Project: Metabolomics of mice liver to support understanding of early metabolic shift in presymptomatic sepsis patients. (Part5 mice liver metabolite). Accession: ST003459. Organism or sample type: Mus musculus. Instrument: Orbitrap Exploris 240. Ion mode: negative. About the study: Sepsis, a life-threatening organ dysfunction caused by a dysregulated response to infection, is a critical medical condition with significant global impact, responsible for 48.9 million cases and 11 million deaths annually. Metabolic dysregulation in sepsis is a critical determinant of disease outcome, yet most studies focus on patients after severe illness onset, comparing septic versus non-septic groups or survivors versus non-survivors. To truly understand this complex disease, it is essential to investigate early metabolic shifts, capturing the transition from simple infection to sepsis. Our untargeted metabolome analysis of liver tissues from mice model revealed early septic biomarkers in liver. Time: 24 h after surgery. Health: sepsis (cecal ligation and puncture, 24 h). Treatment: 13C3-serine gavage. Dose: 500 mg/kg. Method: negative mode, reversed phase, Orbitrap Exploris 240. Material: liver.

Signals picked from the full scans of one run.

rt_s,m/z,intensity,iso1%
17,197.940,1.0e5,-
17,200.933,7.3e4,-
17,316.801,4.7e4,-
18,234.761,1.5e5,-
18,159.869,1.2e5,-
18,210.884,7.9e4,-
18,255.770,4.1e4,-
18,138.860,7.2e4,-
19,461.795,1.2e5,-
19,172.938,3.9e4,-
20,232.764,2.0e5,-
20,230.766,1.2e5,-
20,334.838,1.1e5,-
20,236.759,5.0e4,-
20,253.773,4.4e4,-
21,154.947,1.5e5,-
21,178.880,8.1e4,-
21,153.900,5.3e4,-
22,170.941,2.7e5,-
22,199.936,6.6e4,-
22,346.865,4.8e4,-
24,168.946,4.0e4,-
25,196.941,1.2e5,-
26,142.947,4.6e4,-
26,199.899,2.4e5,-
26,133.907,1.3e5,-
26,463.794,1.2e5,24
26,91.912,1.1e5,-
33,315.864,9.5e4,-
34,255.822,5.0e4,-
34,216.870,3.9e4,-
35,219.845,1.6e5,-
35,155.910,6.3e4,-
37,129.936,3.1e5,-
37,187.874,2.4e5,-
37,129.867,1.9e5,-
37,209.834,1.8e5,-
37,189.870,1.8e5,-
37,173.926,1.4e5,-
37,144.923,1.3e5,-
37,123.878,1.3e5,-
37,213.873,1.2e5,-
37,85.947,1.0e5,-
37,119.907,6.6e4,-
37,151.897,5.7e4,-
37,171.879,5.3e4,-
37,179.842,4.3e4,-
37,150.876,4.3e4,-
37,101.934,4.3e4,-
41,145.881,6.6e4,-
45,116.928,2.1e5,-
46,153.912,2.0e5,-
46,223.902,1.5e5,-
46,148.879,9.4e4,-
46,125.899,6.6e4,-
48,133.907,1.3e5,-
48,275.919,8.0e4,-
48,169.907,7.5e4,-
49,219.863,1.9e5,-
49,129.867,1.3e5,-
49,143.884,1.1e5,-
49,352.853,7.3e4,-
49,157.863,5.0e4,-
49,309.856,4.9e4,-
49,195.907,4.5e4,-
49,145.941,4.6e4,-
50,165.844,6.7e4,-
51,252.916,7.6e4,-
51,265.890,7.4e4,-
51,220.909,7.2e4,-
51,242.887,6.6e4,-
51,210.879,6.3e4,-
54,145.941,5.2e4,-
54,172.868,1.1e5,-
54,326.830,8.7e4,-
54,308.865,7.4e4,-
54,248.887,4.9e4,-
54,163.929,4.5e4,-
54,482.790,4.4e4,-
54,339.838,3.9e4,-
55,123.902,1.8e5,-
55,126.881,1.7e5,-
55,248.904,9.6e4,-
55,231.871,9.1e4,-
55,210.885,7.1e4,-
55,212.882,5.9e4,-
55,215.926,5.2e4,-
55,336.835,5.0e4,-
56,161.850,2.0e5,-
56,163.847,1.9e5,-
56,238.875,1.4e5,-
56,293.885,8.1e4,-
56,197.808,7.4e4,-
56,228.846,6.5e4,-
56,141.912,5.7e4,-
56,230.843,4.6e4,-
56,240.872,4.4e4,-
56,283.856,4.3e4,-
57,229.874,2.6e5,-
57,162.839,2.4e5,-
57,170.871,1.9e5,-
57,164.836,8.9e4,-
57,183.848,7.8e4,-
57,138.907,7.3e4,-
57,265.851,4.6e4,-
57,185.845,4.5e4,-
57,92.920,4.4e4,-
57,141.868,4.1e4,-
58,160.842,2.5e5,-
58,128.878,1.2e5,-
58,187.861,9.8e4,-
58,153.900,6.2e4,-
58,197.890,6.2e4,-
58,189.858,5.8e4,-
58,238.858,5.4e4,-
58,258.916,3.9e4,-
58,193.877,3.9e4,-
58,221.842,1.3e5,-
60,116.928,1.9e5,-
60,294.880,1.0e5,-
60,85.947,6.9e4,-
60,103.920,6.1e4,-
60,296.877,5.0e4,-
60,161.926,4.5e4,-
61,304.908,3.1e5,25
61,163.941,3.1e5,-
61,312.903,3.0e5,-
61,402.917,2.4e5,-
61,179.936,2.3e5,-
61,233.931,2.0e5,-
61,314.900,1.7e5,26
61,129.936,1.6e5,-
61,325.880,1.3e5,-
61,154.933,1.3e5,-
61,275.906,1.3e5,-
61,110.943,1.3e5,-
61,276.876,1.1e5,23
61,327.877,9.9e4,-
61,320.886,9.9e4,-
61,307.907,9.6e4,-
61,178.949,9.1e4,-
61,289.949,8.5e4,-
61,100.914,8.1e4,-
61,205.936,7.8e4,-
61,303.913,7.8e4,-
61,434.867,7.5e4,-
61,102.989,6.5e4,-
61,102.911,5.9e4,-
61,388.937,5.7e4,-
61,340.946,5.6e4,-
61,149.937,5.6e4,-
61,114.939,5.6e4,-
61,244.964,4.9e4,-
61,117.936,4.9e4,-
61,312.917,4.7e4,-
61,365.884,4.3e4,-
61,136.872,3.0e5,-
61,134.875,2.3e5,-
61,180.862,1.7e5,-
61,178.865,1.5e5,-
61,146.901,1.2e5,-
61,144.904,1.2e5,-
61,274.879,9.5e4,-
61,188.894,9.4e4,-
61,190.891,8.9e4,-
61,156.930,8.6e4,-
61,102.934,8.5e4,-
61,182.860,7.5e4,-
61,336.784,6.7e4,-
61,112.940,6.6e4,-
61,140.868,5.3e4,-
61,305.822,5.2e4,-
61,198.923,4.7e4,-
61,307.818,4.7e4,-
61,344.829,4.5e4,-
61,157.881,4.3e4,-
61,148.900,3.9e4,-
62,326.755,4.3e4,-
63,102.949,2.4e5,-
64,226.966,7.8e4,-
64,180.879,3.1e5,-
64,145.098,2.8e5,-
64,131.083,1.4e5,-
65,121.913,3.3e5,-
65,232.944,1.5e5,-
65,196.894,9.6e4,-
65,258.916,7.8e4,-
65,214.892,7.7e4,-
65,333.059,7.4e4,-
65,232.130,7.2e4,-
66,176.936,1.5e5,-
66,140.012,2.3e5,-
67,96.960,2.7e5,-
67,216.135,1.9e5,-
67,199.937,9.0e4,-
67,132.871,5.0e4,-
68,127.870,3.2e5,-
68,165.844,2.2e5,-
68,74.025,1.8e5,-
68,177.845,1.6e5,-
68,225.062,1.4e5,-
68,191.995,1.2e5,-
68,203.087,1.0e5,-
68,221.984,1.0e5,-
68,138.860,7.5e4,-
68,203.074,6.5e4,-
68,131.046,2.8e5,-
68,178.815,2.7e5,-
68,432.088,2.5e5,-
68,269.938,2.3e5,-
68,255.822,2.1e5,-
68,215.869,1.9e5,-
68,257.819,1.8e5,-
68,79.957,1.8e5,-
68,125.007,1.6e5,-
68,217.866,1.4e5,-
68,223.933,1.0e5,-
68,99.009,7.7e4,-
68,115.004,5.1e4,-
69,129.019,2.5e5,-
69,209.030,1.7e5,-
69,88.040,8.9e4,-
69,144.952,7.7e4,-
69,260.125,6.0e4,-
69,272.959,5.1e4,-
69,246.146,4.1e4,-
70,214.049,3.0e5,-
70,129.936,2.4e5,-
70,218.078,2.3e5,20
70,142.944,2.3e5,-
70,191.067,2.2e5,-
70,221.903,2.1e5,-
70,310.941,1.7e5,-
70,183.848,1.3e5,-
70,205.035,1.2e5,-
70,103.004,1.2e5,-
70,108.013,1.1e5,-
70,85.947,9.2e4,-
70,158.931,8.9e4,-
70,362.875,8.4e4,-
70,179.910,8.2e4,-
70,176.942,5.8e4,-
70,159.947,5.2e4,-
70,181.029,5.0e4,-
70,223.900,4.4e4,-
70,170.833,2.8e5,-
70,161.057,2.7e5,-
70,177.913,1.6e5,-
70,172.830,1.5e5,-
70,233.971,1.5e5,-
70,274.974,1.4e5,-
70,201.052,1.4e5,-
70,391.901,8.6e4,-
70,126.881,8.2e4,-
70,200.933,3.9e4,-
71,558.065,3.2e5,22
71,127.051,2.5e5,-
71,299.919,1.3e5,-
71,285.990,1.2e5,-
71,274.141,1.2e5,-
71,189.858,9.2e4,-
71,244.987,8.7e4,-
71,74.025,2.3e5,-
71,258.979,1.5e5,-
71,576.076,1.5e5,-
71,225.099,9.2e4,-
72,163.025,1.3e5,-
72,131.083,1.2e5,-
72,217.976,6.3e4,-
72,126.987,6.0e4,-
73,202.084,3.3e5,-
73,242.080,2.2e5,-
73,75.009,2.0e5,-
73,298.115,1.6e5,-
73,171.041,1.4e5,-
73,235.942,1.0e5,-
73,325.125,8.9e4,-
73,264.041,7.3e4,-
73,184.073,6.0e4,-
73,343.995,5.4e4,-
73,286.989,4.9e4,-
73,102.056,2.5e5,-
73,382.104,2.4e5,-
73,116.929,2.1e5,-
73,259.105,2.0e5,-
73,323.979,2.0e5,22
73,291.049,1.9e5,-
73,246.073,1.8e5,-
73,245.971,1.7e5,-
73,131.035,1.7e5,-
73,149.046,1.6e5,-
73,273.979,1.6e5,-
73,379.021,1.6e5,-
73,370.114,1.5e5,-
73,87.009,1.5e5,-
73,211.001,1.4e5,-
73,286.974,1.4e5,-
73,277.033,9.7e4,-
73,205.053,9.5e4,-
73,201.071,9.5e4,-
73,424.032,9.0e4,-
73,203.087,8.8e4,-
73,167.952,8.8e4,-
73,85.030,8.7e4,-
73,370.026,8.6e4,-
73,182.066,6.8e4,-
73,95.014,5.8e4,-
73,314.984,4.9e4,-
73,304.071,4.7e4,-
74,300.039,2.4e5,-
74,277.973,2.2e5,-
74,218.043,1.6e5,-
74,135.030,1.6e5,-
74,242.052,1.2e5,-
74,181.072,1.1e5,-
74,113.989,9.3e4,-
74,220.040,8.2e4,-
74,228.799,7.8e4,-
74,217.048,6.9e4,-
75,102.949,2.8e5,-
75,339.838,1.8e5,21
75,412.031,1.4e5,-
75,295.025,1.1e5,18
75,275.054,8.7e4,-
75,267.030,7.9e4,-
75,403.036,7.8e4,-
75,260.136,7.7e4,-
75,311.843,5.1e4,-
75,387.117,4.6e4,-
75,171.946,4.3e4,-
75,313.950,1.6e5,15
75,151.061,1.6e5,-
75,307.915,1.3e5,-
75,139.985,1.3e5,-
75,339.110,1.1e5,-
75,301.926,9.6e4,-
75,118.993,9.4e4,-
75,249.020,9.4e4,-
75,343.891,9.0e4,-
75,247.057,7.5e4,-
75,187.038,7.4e4,-
75,326.927,6.8e4,-
75,229.047,6.3e4,-
75,120.013,6.1e4,-
75,244.877,5.4e4,-
75,221.025,4.0e4,-
76,260.089,2.6e5,10
76,194.103,1.6e5,-
76,209.067,1.5e5,-
76,162.983,1.5e5,-
76,239.949,7.7e4,-
76,397.116,7.5e4,-
76,275.926,4.9e4,-
76,277.923,4.0e4,-
77,308.099,2.0e5,17
77,323.060,1.9e5,-
77,159.870,1.4e5,-
77,178.880,6.7e4,-
77,230.126,5.0e4,-
77,180.973,1.2e5,-
77,272.054,7.5e4,-
77,174.088,7.0e4,-
77,350.070,4.4e4,-
77,177.913,4.2e4,-
78,195.811,2.8e5,-
78,102.949,2.8e5,-
78,333.932,1.6e5,-
78,199.805,1.6e5,-
78,335.929,8.9e4,-
78,164.039,8.5e4,-
78,275.002,6.5e4,-
78,293.013,5.9e4,-
78,297.955,5.8e4,-
79,244.142,1.9e5,-
79,247.963,1.9e5,-
79,255.822,1.4e5,-
79,170.833,1.3e5,-
79,183.848,1.1e5,-
79,187.861,1.0e5,-
79,242.079,9.2e4,-
79,189.858,7.6e4,-
79,168.836,7.4e4,-
79,185.845,7.2e4,-
79,293.968,6.3e4,-
79,296.917,6.3e4,-
79,158.847,5.5e4,-
79,265.015,4.6e4,-
79,357.104,4.4e4,-
79,285.936,4.1e4,-
79,219.009,3.9e4,-
79,172.830,7.9e4,-
79,271.915,7.2e4,-
79,290.047,4.2e4,-
80,345.864,2.7e5,-
80,344.948,2.6e5,13
80,220.083,2.6e5,12
80,110.985,2.6e5,-
80,347.861,2.4e5,-
80,233.078,2.2e5,6
80,216.099,2.2e5,-
